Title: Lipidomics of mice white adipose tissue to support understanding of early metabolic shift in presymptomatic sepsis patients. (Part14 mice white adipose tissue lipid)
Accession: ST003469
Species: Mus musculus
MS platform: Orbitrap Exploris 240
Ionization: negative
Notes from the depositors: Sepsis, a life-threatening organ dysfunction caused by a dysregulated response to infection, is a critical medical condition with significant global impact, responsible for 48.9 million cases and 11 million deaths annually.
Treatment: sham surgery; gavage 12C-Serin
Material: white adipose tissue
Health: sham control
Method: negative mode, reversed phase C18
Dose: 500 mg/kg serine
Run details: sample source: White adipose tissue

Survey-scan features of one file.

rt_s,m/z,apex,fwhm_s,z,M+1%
213,785.092,1.3e5,4,1,64
213,707.076,1.1e5,3,1,58
213,770.017,8.6e4,3,1,65
213,797.961,9.5e4,3,1,54
213,795.964,8.1e4,4,1,58
214,305.936,1.1e5,23,-,-
214,444.106,1.0e5,28,1,26
215,681.078,2.6e5,4,1,56
215,700.002,2.3e5,4,1,51
215,714.055,5.8e4,3,1,50
216,689.973,2.4e5,4,1,52
216,710.031,6.3e4,3,1,52
218,621.111,1.8e5,3,1,44
218,630.007,1.8e5,3,1,39
218,640.036,1.5e5,3,1,46
218,418.071,1.5e5,29,-,-
218,446.103,9.9e4,24,-,-
218,456.106,8.7e4,5,-,-
218,297.869,8.1e4,25,-,-
219,458.103,7.1e4,5,1,23
219,201.802,7.9e4,29,-,-
220,416.074,1.6e5,15,-,-
221,303.939,1.7e5,23,1,11
221,349.944,7.0e4,21,-,-
221,228.846,6.7e4,29,-,-
221,223.886,6.2e4,29,-,-
222,209.834,1.9e5,29,-,-
222,242.898,8.1e4,29,-,-
224,538.411,1.9e5,4,-,-
225,852.046,1.7e5,6,-,-
225,816.071,4.8e5,5,-,-
225,867.128,2.4e5,6,1,67
225,843.148,2.4e5,6,-,-
225,771.146,1.8e5,5,1,75
225,842.070,1.8e5,6,1,68
225,797.165,1.5e5,5,-,-
225,857.054,1.0e5,4,-,-
226,746.167,4.7e5,4,1,70
226,203.074,3.9e5,3,-,-
226,224.028,3.7e5,3,-,-
